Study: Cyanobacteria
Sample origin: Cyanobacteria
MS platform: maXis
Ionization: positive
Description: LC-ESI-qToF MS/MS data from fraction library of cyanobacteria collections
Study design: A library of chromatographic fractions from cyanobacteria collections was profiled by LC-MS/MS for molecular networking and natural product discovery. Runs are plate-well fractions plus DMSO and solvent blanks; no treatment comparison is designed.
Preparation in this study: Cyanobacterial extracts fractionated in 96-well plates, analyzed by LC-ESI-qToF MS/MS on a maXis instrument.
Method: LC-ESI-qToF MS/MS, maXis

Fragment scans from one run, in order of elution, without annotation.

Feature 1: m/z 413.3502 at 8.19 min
100.972(46)
115.078(54)
117.072(42)
118.067(40)
130.070(42)
176.086(44)
211.116(50)
245.229(42)
255.160(49)
255.211(43)
293.186(45)
294.245(45)
295.204(41)
299.283(43)
302.231(42)
345.179(49)
345.212(44)
346.286(63)
352.274(43)
355.651(42)
359.309(54)
371.168(71)
383.169(42)
399.192(41)
399.316(46)
411.176(54)
411.248(100)
411.304(59)

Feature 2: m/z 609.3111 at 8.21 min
137.055(9)
179.078(11)
301.211(11)
305.260(16)
364.192(9)
476.219(12)
477.235(12)
485.238(10)
486.229(10)
487.210(14)
489.233(11)
490.234(14)
503.231(10)
504.253(15)
516.238(13)
517.212(11)
532.244(12)
533.265(12)
547.236(15)
548.240(27)
549.242(15)
550.260(31)
553.268(11)
559.228(10)
560.231(11)
607.251(100)
607.385(19)
607.495(9)

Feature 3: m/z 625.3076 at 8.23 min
421.243(14)
448.259(16)
451.211(37)
452.219(19)
465.226(49)
466.232(23)
467.233(14)
475.246(17)
479.236(17)
492.214(28)
493.259(36)
494.262(16)
495.279(11)
503.240(20)
505.238(13)
521.255(46)
522.253(29)
523.237(31)
524.235(20)
537.249(16)
538.256(100)
539.261(22)
547.230(20)
565.241(44)
566.250(33)
581.277(14)
581.287(15)
623.247(12)

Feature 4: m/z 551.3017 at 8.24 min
159.115(8)
407.215(8)
421.200(11)
421.239(8)
433.236(14)
434.247(10)
446.202(11)
449.229(8)
459.228(14)
460.219(13)
461.226(21)
462.202(11)
463.205(17)
464.220(9)
475.259(9)
476.222(27)
477.227(33)
478.236(21)
493.220(9)
504.230(11)
522.259(8)
523.262(12)
524.271(10)
533.254(57)
534.252(37)
535.246(9)
536.377(10)
549.249(100)

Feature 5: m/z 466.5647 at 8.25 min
137.136(53)
144.954(51)
166.055(53)
187.170(57)
218.137(46)
221.095(55)
232.165(53)
255.138(52)
259.246(46)
299.163(47)
300.058(47)
301.674(53)
321.203(48)
334.711(69)
339.212(51)
340.239(45)
352.222(53)
353.239(46)
355.288(46)
371.832(53)
383.329(55)
395.301(51)
399.264(46)
429.329(47)
433.703(51)
436.322(100)
444.265(45)
449.364(57)

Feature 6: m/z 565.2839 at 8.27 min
223.092(60)
232.096(14)
351.226(15)
426.203(34)
448.277(15)
461.236(17)
465.253(14)
475.220(16)
477.230(23)
478.231(18)
479.238(16)
487.209(19)
492.217(17)
492.257(15)
493.262(21)
503.251(23)
520.246(21)
521.247(35)
522.269(23)
532.232(20)
534.261(16)
535.269(20)
537.243(28)
548.262(23)
554.225(14)
562.346(16)
562.384(17)
563.263(100)

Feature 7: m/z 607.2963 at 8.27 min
133.104(24)
159.113(33)
301.218(23)
321.924(20)
325.212(100)
326.216(20)
327.080(22)
327.227(34)
328.231(24)
401.224(53)
401.252(23)
401.794(27)
461.704(26)
474.208(26)
475.217(24)
476.243(24)
519.234(23)
522.249(31)
531.234(29)
547.229(53)
548.248(40)
549.245(45)
559.228(22)
591.267(24)
604.386(26)
604.422(42)
605.281(34)
605.452(42)

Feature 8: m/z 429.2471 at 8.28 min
93.068(14)
101.028(15)
134.059(16)
140.143(15)
153.164(14)
187.122(17)
189.076(16)
193.068(15)
202.137(14)
223.099(31)
225.163(15)
229.062(14)
232.108(25)
249.131(15)
270.325(17)
319.195(26)
337.195(20)
349.208(14)
355.216(14)
359.163(17)
373.689(18)
387.182(14)
393.374(16)
410.736(14)
426.329(16)
427.260(100)
427.298(52)
427.719(14)

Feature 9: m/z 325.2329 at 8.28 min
133.095(40)
137.134(65)
143.001(53)
145.879(41)
153.090(45)
163.152(40)
179.105(43)
179.147(54)
183.138(39)
199.135(39)
207.134(41)
215.059(54)
217.142(44)
226.982(42)
251.136(43)
258.299(41)
259.936(49)
263.125(45)
267.179(43)
277.213(46)
278.218(48)
279.218(44)
279.245(45)
286.311(45)
309.096(52)
319.064(49)
322.346(49)
323.203(100)

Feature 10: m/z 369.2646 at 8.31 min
105.073(39)
107.088(42)
109.100(42)
131.069(39)
147.117(39)
163.058(41)
179.177(42)
207.034(46)
218.105(47)
221.105(55)
241.102(43)
245.226(43)
258.276(35)
259.170(41)
268.189(39)
277.247(37)
288.780(43)
289.132(38)
292.261(36)
310.333(48)
325.206(36)
327.234(100)
328.227(39)
331.117(39)
352.193(49)
353.291(43)
366.310(41)
367.225(52)

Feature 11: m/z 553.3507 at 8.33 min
110.103(56)
181.079(60)
185.078(64)
187.037(59)
231.053(55)
251.054(57)
260.048(51)
295.122(55)
303.125(56)
319.114(51)
319.188(50)
340.233(64)
382.197(55)
412.327(67)
420.837(52)
439.200(55)
440.320(55)
462.234(60)
464.407(56)
507.277(50)
508.179(50)
511.329(55)
523.249(53)
534.262(100)
535.261(70)
537.385(53)
551.258(99)
551.353(98)

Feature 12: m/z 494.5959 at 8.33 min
114.041(66)
117.068(66)
158.110(69)
209.118(60)
210.118(81)
215.065(69)
229.089(63)
236.085(88)
250.134(60)
269.223(60)
270.312(60)
271.124(74)
288.921(100)
295.146(69)
298.084(63)
353.128(75)
356.904(72)
361.188(65)
365.155(76)
405.173(62)
415.227(79)
430.222(62)
437.185(60)
451.769(68)
460.320(60)
474.506(76)
479.357(88)
492.310(87)

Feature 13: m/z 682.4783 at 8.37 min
143.087(10)
177.091(11)
199.112(10)
229.167(13)
235.121(11)
274.090(11)
313.126(10)
319.227(10)
333.147(12)
376.316(14)
377.317(20)
397.231(11)
401.028(11)
487.244(14)
487.490(10)
520.191(15)
549.264(11)
555.274(12)
565.379(11)
570.283(11)
580.255(12)
593.436(14)
595.440(10)
600.096(11)
623.454(100)
624.455(45)
625.452(23)
644.070(10)

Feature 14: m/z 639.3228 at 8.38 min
171.115(11)
247.177(12)
273.167(7)
483.203(7)
488.289(16)
489.295(8)
501.230(20)
502.218(5)
503.196(6)
529.231(7)
533.143(5)
533.250(7)
543.236(7)
544.235(9)
561.250(19)
562.252(8)
571.241(9)
589.244(6)
603.258(10)
605.377(100)
606.381(41)
607.376(10)
609.394(6)
621.271(9)
622.279(5)
636.393(7)
637.295(6)
637.401(21)

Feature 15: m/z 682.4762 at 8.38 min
137.108(8)
227.186(8)
271.241(8)
277.249(9)
287.145(7)
306.108(7)
320.148(7)
322.028(7)
335.188(9)
351.203(12)
374.296(7)
376.319(12)
407.193(7)
434.263(7)
456.297(9)
472.223(7)
536.397(7)
579.291(7)
593.430(9)
594.452(12)
613.322(10)
623.449(100)
624.453(28)
625.460(9)
625.557(7)
653.798(8)
659.030(7)
663.303(8)

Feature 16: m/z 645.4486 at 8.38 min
261.217(7)
276.157(8)
338.270(7)
341.219(7)
342.225(10)
347.042(7)
350.204(7)
363.118(9)
366.258(8)
370.314(7)
388.188(7)
399.201(10)
400.209(9)
401.205(7)
413.222(14)
419.689(7)
465.251(11)
466.259(12)
496.256(7)
509.282(100)
510.283(30)
511.279(11)
516.357(7)
585.757(7)
595.279(7)
597.276(8)
613.386(7)
625.811(7)

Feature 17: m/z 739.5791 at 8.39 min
121.066(35)
147.039(32)
184.047(34)
219.170(33)
287.159(34)
293.139(38)
302.968(33)
335.356(40)
335.859(37)
346.190(33)
377.263(40)
389.255(38)
391.142(37)
395.337(34)
438.658(33)
469.834(37)
498.240(37)
538.076(40)
540.341(34)
602.199(38)
663.770(34)
678.277(34)
696.844(34)
709.529(100)
735.527(60)
736.375(37)
737.333(37)
737.463(48)

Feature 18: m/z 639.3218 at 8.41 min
411.224(25)
474.213(23)
475.209(43)
483.219(41)
488.209(36)
501.226(23)
503.212(32)
529.224(23)
531.241(23)
534.251(24)
540.230(24)
543.240(40)
544.241(29)
552.254(26)
559.226(38)
560.232(47)
561.245(100)
562.249(29)
572.246(38)
589.228(27)
603.255(68)
605.258(28)
605.384(52)
606.380(43)
619.251(36)
621.268(56)
636.423(24)
637.264(87)

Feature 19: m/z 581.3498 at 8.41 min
106.071(12)
217.125(18)
364.235(11)
386.183(12)
410.873(13)
421.239(100)
422.243(40)
423.244(16)
435.206(12)
465.219(15)
476.255(19)
477.256(13)
479.245(55)
480.245(22)
481.249(23)
493.259(14)
494.266(34)
495.276(18)
500.063(13)
507.269(13)
508.289(70)
509.290(21)
519.231(15)
521.290(19)
522.298(18)
552.266(15)
553.277(16)
579.251(13)

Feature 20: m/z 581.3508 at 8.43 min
152.048(8)
289.098(10)
393.198(10)
405.213(10)
407.219(9)
419.229(9)
421.240(90)
422.246(24)
423.235(18)
435.253(18)
436.261(11)
463.277(10)
465.228(15)
466.228(12)
476.249(19)
479.243(55)
480.244(18)
481.266(8)
493.258(33)
494.269(14)
495.279(10)
507.267(12)
508.282(100)
509.284(42)
510.298(9)
521.288(20)
537.244(9)
552.263(21)

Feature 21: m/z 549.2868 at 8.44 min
207.076(37)
209.120(38)
226.952(36)
228.138(36)
239.078(42)
254.986(36)
266.100(37)
272.055(47)
348.252(37)
380.711(40)
419.193(63)
420.205(36)
444.226(36)
450.230(56)
458.242(40)
462.204(64)
475.236(42)
476.218(51)
488.218(39)
500.223(37)
503.240(70)
505.264(55)
517.217(38)
521.251(56)
522.243(40)
531.230(100)
531.275(45)
533.246(45)

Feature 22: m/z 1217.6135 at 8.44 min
458.971(10)
473.288(8)
510.041(9)
517.063(10)
560.214(9)
568.365(9)
581.316(21)
591.406(10)
592.273(16)
594.256(9)
595.154(9)
595.350(9)
603.324(8)
609.268(100)
610.273(56)
611.277(15)
623.282(21)
624.291(26)
627.380(9)
637.176(9)
646.284(9)
669.283(8)
734.386(9)
743.203(11)
860.697(9)
901.444(9)
961.275(9)
969.691(9)

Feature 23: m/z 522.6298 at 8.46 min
161.089(18)
221.066(20)
226.146(19)
239.183(20)
249.168(18)
276.968(18)
283.039(23)
288.134(18)
293.125(19)
309.099(23)
337.714(26)
341.165(20)
346.105(19)
349.776(18)
371.145(22)
381.173(19)
386.233(18)
386.304(18)
392.205(21)
421.702(19)
438.231(23)
442.204(18)
469.774(18)
480.249(20)
481.707(20)
503.244(40)
509.266(18)
520.381(100)

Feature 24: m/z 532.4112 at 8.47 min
119.087(36)
120.089(33)
147.078(38)
161.064(38)
211.140(33)
229.161(39)
248.098(33)
259.217(37)
267.143(34)
302.190(36)
321.275(34)
324.250(33)
343.138(34)
346.675(38)
353.018(42)
366.269(47)
388.651(37)
395.212(35)
404.223(35)
414.203(34)
446.306(100)
472.318(41)
477.227(40)
485.559(44)
487.204(40)
505.252(33)
515.244(35)
516.232(37)

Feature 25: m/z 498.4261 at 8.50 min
95.083(6)
105.069(5)
113.131(5)
115.058(5)
117.068(47)
118.069(5)
119.086(5)
131.086(21)
142.074(6)
143.083(5)
155.084(5)
156.138(13)
187.113(7)
209.189(6)
224.133(6)
289.189(6)
365.262(5)
369.766(5)
426.330(15)
427.329(13)
454.309(5)
466.303(5)
480.384(100)
481.387(46)
482.402(9)
483.405(9)
495.568(20)
496.570(18)

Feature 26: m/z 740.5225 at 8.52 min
130.063(8)
153.169(9)
174.140(9)
177.126(9)
209.120(7)
226.955(8)
273.172(8)
342.155(7)
347.900(9)
373.231(8)
432.946(8)
442.280(8)
443.268(8)
449.241(8)
468.249(8)
472.262(9)
486.366(8)
496.304(7)
509.273(8)
598.329(8)
651.476(15)
681.491(100)
682.490(52)
682.597(8)
683.505(16)
710.450(11)
713.477(8)
737.467(8)

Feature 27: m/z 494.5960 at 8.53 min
93.066(24)
107.084(24)
115.053(26)
117.071(38)
131.083(68)
155.106(26)
158.972(24)
159.118(24)
163.150(24)
173.024(30)
177.105(25)
180.068(24)
184.939(23)
201.134(32)
212.191(24)
226.949(27)
228.150(23)
247.203(23)
270.310(36)
279.192(30)
331.229(25)
341.180(26)
346.224(23)
369.197(29)
413.192(26)
417.150(23)
426.336(38)
480.382(100)

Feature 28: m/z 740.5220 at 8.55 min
153.142(5)
175.108(4)
205.125(7)
226.955(5)
347.250(6)
353.170(4)
381.205(4)
383.267(4)
395.310(6)
437.830(4)
445.219(4)
497.059(4)
513.358(6)
518.445(4)
594.028(4)
631.385(5)
635.453(4)
651.476(14)
652.510(4)
681.490(100)
682.495(32)
683.502(12)
708.440(7)
728.235(5)
734.818(5)
736.529(5)
737.956(5)
738.582(4)

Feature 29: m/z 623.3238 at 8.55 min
315.848(13)
319.224(16)
451.206(16)
451.247(21)
475.210(47)
476.210(25)
490.203(16)
491.209(17)
502.230(27)
503.239(41)
523.251(16)
531.231(14)
532.241(19)
545.210(14)
545.255(18)
547.234(73)
548.236(40)
551.270(30)
566.142(17)
574.215(20)
577.238(17)
591.392(30)
605.280(17)
606.278(15)
620.455(17)
621.275(100)
621.421(19)
621.475(14)

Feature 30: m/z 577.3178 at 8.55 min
122.109(31)
143.087(46)
163.078(42)
177.086(31)
225.130(33)
356.249(32)
411.280(37)
422.242(34)
433.248(33)
461.239(52)
462.243(35)
475.211(100)
506.233(37)
533.216(33)
533.259(31)
534.211(36)
535.273(60)
536.261(49)
537.290(41)
537.362(34)
537.399(33)
548.225(45)
548.256(49)
549.287(86)
550.287(43)
551.259(34)
558.253(33)
575.402(53)

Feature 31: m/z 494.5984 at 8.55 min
117.068(57)
119.088(51)
140.065(51)
145.024(64)
161.102(65)
168.067(59)
178.129(64)
186.075(63)
231.075(61)
303.232(77)
342.284(64)
374.050(60)
401.782(55)
419.307(52)
423.716(64)
424.892(57)
447.818(53)
449.236(60)
451.223(64)
453.933(76)
461.294(55)
466.300(53)
478.378(71)
480.378(100)
481.170(65)
481.378(63)
487.658(53)
492.155(52)

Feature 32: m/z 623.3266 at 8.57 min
131.082(19)
178.075(17)
205.173(18)
287.124(17)
474.231(17)
475.212(32)
485.218(19)
487.217(25)
503.243(20)
504.270(21)
531.238(26)
535.203(21)
547.232(28)
550.260(18)
558.495(18)
559.225(32)
560.241(33)
561.246(18)
591.384(63)
592.401(21)
601.461(17)
605.273(25)
609.429(18)
620.379(20)
620.429(20)
621.200(23)
621.269(100)
621.386(21)

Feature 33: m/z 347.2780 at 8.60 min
109.061(43)
109.999(49)
117.070(58)
127.147(58)
131.086(49)
173.159(50)
189.037(49)
194.125(74)
196.110(44)
203.001(39)
203.117(48)
207.041(42)
217.109(43)
235.241(39)
243.089(51)
253.256(70)
257.170(67)
271.070(44)
292.270(53)
301.999(51)
313.703(53)
314.289(60)
314.744(42)
327.291(37)
328.308(50)
332.094(49)
345.146(48)
345.201(100)

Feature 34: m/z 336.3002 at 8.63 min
44.966(65)
168.103(72)
170.158(100)
174.095(65)
207.070(64)
250.111(64)
251.129(47)
261.271(69)
264.129(61)
283.005(65)
285.162(68)
293.176(54)
302.251(59)
303.672(65)
310.157(51)
317.296(43)
319.294(54)
334.201(57)

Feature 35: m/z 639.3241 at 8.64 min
421.236(12)
451.211(36)
452.215(22)
465.224(40)
466.235(44)
467.237(15)
478.271(9)
492.214(19)
493.255(31)
494.263(18)
495.262(9)
503.243(26)
504.246(17)
509.213(9)
521.253(41)
522.254(19)
523.232(23)
524.236(12)
537.249(27)
538.254(100)
539.257(47)
540.265(11)
547.235(16)
548.237(10)
565.244(67)
566.246(35)
621.267(15)
637.260(13)

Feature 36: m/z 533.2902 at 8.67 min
107.049(16)
170.122(17)
191.068(17)
216.032(16)
225.073(17)
226.950(18)
235.131(20)
240.234(17)
261.143(17)
280.127(16)
294.186(18)
322.281(16)
351.147(25)
357.283(18)
361.107(16)
372.105(17)
378.114(18)
418.255(16)
455.209(18)
468.718(17)
471.233(16)
500.214(24)
515.241(88)
516.243(100)
517.267(16)
522.813(17)
531.215(22)
531.354(23)

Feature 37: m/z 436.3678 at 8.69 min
171.078(4)
175.081(5)
193.084(5)
196.127(4)
214.176(9)
215.192(5)
226.213(10)
228.980(4)
242.213(6)
243.071(5)
243.208(9)
244.223(5)
250.282(5)
268.720(4)
270.243(100)
271.244(28)
292.189(5)
294.189(5)
304.873(5)
307.206(4)
339.292(7)
347.892(4)
367.264(5)
374.161(4)
399.220(5)
415.176(5)
418.215(4)
423.449(4)

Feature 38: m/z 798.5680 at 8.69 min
109.064(24)
175.034(19)
252.108(18)
270.243(33)
277.127(16)
288.104(18)
312.042(21)
383.270(17)
402.336(17)
420.068(21)
436.333(44)
439.321(17)
455.239(19)
498.293(18)
516.113(17)
518.476(18)
570.340(23)
583.841(22)
594.823(17)
611.426(21)
620.182(20)
709.287(19)
739.535(100)
740.542(52)
741.636(21)
762.308(18)
778.510(19)
795.455(22)

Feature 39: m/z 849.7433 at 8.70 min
157.075(3)
175.068(3)
192.148(3)
207.102(3)
214.178(3)
215.190(3)
242.206(3)
270.243(19)
271.245(7)
271.274(3)
285.179(4)
322.174(4)
359.181(3)
396.097(4)
436.337(100)
437.339(11)
451.823(3)
463.296(6)
481.336(4)
496.256(3)
519.369(3)
523.222(4)
534.366(3)
629.166(4)
680.445(3)
704.081(4)
768.751(3)
783.572(3)

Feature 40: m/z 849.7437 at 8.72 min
214.179(28)
215.182(3)
270.240(14)
270.285(3)
271.239(6)
357.188(3)
436.338(100)
437.342(30)
438.345(6)
463.342(3)
687.424(3)
846.450(3)

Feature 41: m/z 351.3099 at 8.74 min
95.089(25)
96.017(21)
123.122(18)
157.120(49)
177.166(33)
185.150(27)
206.884(20)
251.274(18)
251.997(18)
252.120(21)
255.229(29)
261.156(18)
275.270(31)
288.130(17)
293.183(18)
293.283(56)
304.265(18)
309.155(20)
311.297(60)
313.143(30)
325.921(18)
333.276(100)
334.280(40)
340.121(17)
347.910(18)
347.939(19)
348.326(18)
349.180(72)

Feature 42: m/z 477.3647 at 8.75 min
105.956(37)
109.093(37)
124.964(47)
130.090(53)
162.012(37)
187.072(45)
188.942(50)
197.143(44)
206.086(39)
210.992(37)
220.164(54)
247.174(62)
249.115(37)
293.178(58)
295.207(42)
317.245(38)
331.256(39)
359.185(39)
391.094(51)
407.141(42)
419.232(56)
433.210(40)
437.345(39)
439.304(37)
441.827(42)
445.445(42)
459.461(40)
475.321(100)

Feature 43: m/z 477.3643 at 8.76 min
95.089(68)
133.960(55)
149.139(61)
178.049(55)
231.795(57)
259.166(57)
267.192(60)
279.175(56)
285.263(57)
315.179(55)
323.216(56)
331.266(68)
343.699(56)
351.297(57)
368.306(65)
368.344(75)
370.295(61)
374.269(62)
411.841(60)
436.331(58)
445.349(60)
449.238(56)
469.778(65)
474.318(100)
474.777(65)
474.856(74)
475.212(73)
475.314(99)

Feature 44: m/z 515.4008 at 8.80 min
140.990(67)
149.023(61)
152.077(66)
159.927(72)
176.028(75)
181.081(66)
188.095(69)
191.074(90)
203.112(77)
203.177(75)
243.133(64)
285.875(85)
291.200(71)
329.146(64)
329.272(71)
335.065(89)
343.194(100)
379.276(66)
434.284(84)
446.284(90)
454.145(67)
454.764(82)
470.301(74)
472.418(62)
507.782(64)
512.323(62)
513.339(92)
513.441(62)

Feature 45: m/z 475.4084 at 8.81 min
109.062(47)
109.099(40)
114.062(53)
129.053(71)
134.107(41)
149.130(42)
163.150(46)
167.034(46)
183.074(42)
234.153(42)
249.225(40)
269.193(49)
294.258(42)
373.258(41)
373.341(42)
383.332(56)
384.338(40)
401.337(100)
433.302(57)
435.235(39)
442.263(39)
442.682(40)
444.245(43)
445.311(42)
446.143(39)
472.479(41)
472.851(41)
473.388(39)

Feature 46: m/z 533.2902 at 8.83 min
448.220(3)
456.230(4)
459.252(3)
471.253(7)
472.232(3)
473.233(6)
476.226(3)
485.201(6)
486.204(6)
487.248(8)
488.248(4)
489.252(4)
499.209(5)
500.220(19)
501.224(10)
505.258(11)
506.262(6)
514.235(3)
515.243(100)
516.248(32)
517.251(10)
518.230(5)
531.241(13)

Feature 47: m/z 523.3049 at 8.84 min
238.147(10)
298.128(14)
302.190(9)
370.222(12)
393.207(11)
402.221(10)
407.229(11)
408.259(9)
421.199(55)
421.240(15)
422.226(11)
422.245(9)
435.219(100)
436.226(40)
448.240(13)
450.242(86)
451.245(37)
477.265(40)
478.246(12)
479.274(12)
480.250(18)
494.267(10)
495.273(43)
496.276(20)
506.246(10)
520.379(12)
521.318(10)
521.370(14)

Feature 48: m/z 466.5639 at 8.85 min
134.110(43)
139.106(52)
168.142(47)
197.026(39)
220.100(37)
242.277(100)
243.279(45)
270.158(46)
271.035(43)
283.079(49)
306.161(41)
332.146(38)
383.139(38)
391.198(49)
405.325(44)
407.202(40)
408.221(43)
422.316(40)
422.348(39)
424.142(40)
425.298(38)
433.729(40)
435.376(51)
438.304(37)
463.376(47)
464.293(46)
464.432(44)

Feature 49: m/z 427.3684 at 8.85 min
105.071(50)
108.997(50)
155.106(64)
157.101(55)
188.991(52)
189.068(69)
219.132(66)
226.952(47)
238.178(51)
239.233(51)
254.087(48)
273.060(55)
285.216(100)
295.187(47)
296.203(49)
302.204(60)
314.198(52)
351.274(48)
351.312(77)
380.300(67)
381.259(48)
381.357(48)
388.318(51)
392.242(48)
407.343(51)
409.333(52)
422.361(54)
425.296(56)

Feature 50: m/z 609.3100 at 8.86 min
437.242(6)
449.238(6)
473.204(6)
475.207(24)
476.211(19)
482.150(7)
487.205(7)
502.241(6)
503.236(9)
520.259(8)
531.234(6)
534.211(6)
535.245(6)
536.239(10)
547.235(21)
548.123(8)
548.236(11)
549.243(12)
550.254(31)
551.122(10)
551.265(12)
564.156(40)
565.160(13)
566.156(23)
567.153(8)
585.187(6)
589.264(6)
607.254(100)

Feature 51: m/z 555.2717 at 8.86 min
152.198(22)
165.087(20)
187.112(16)
205.156(16)
223.071(17)
245.157(16)
285.226(20)
295.159(17)
301.210(100)
303.221(18)
374.304(15)
413.838(17)
433.861(17)
449.242(19)
487.569(15)
494.405(15)
508.177(16)
509.212(26)
515.237(21)
535.243(18)
537.226(67)
538.232(39)
548.220(15)
552.268(39)
552.481(19)
553.264(28)
553.309(50)
553.417(32)
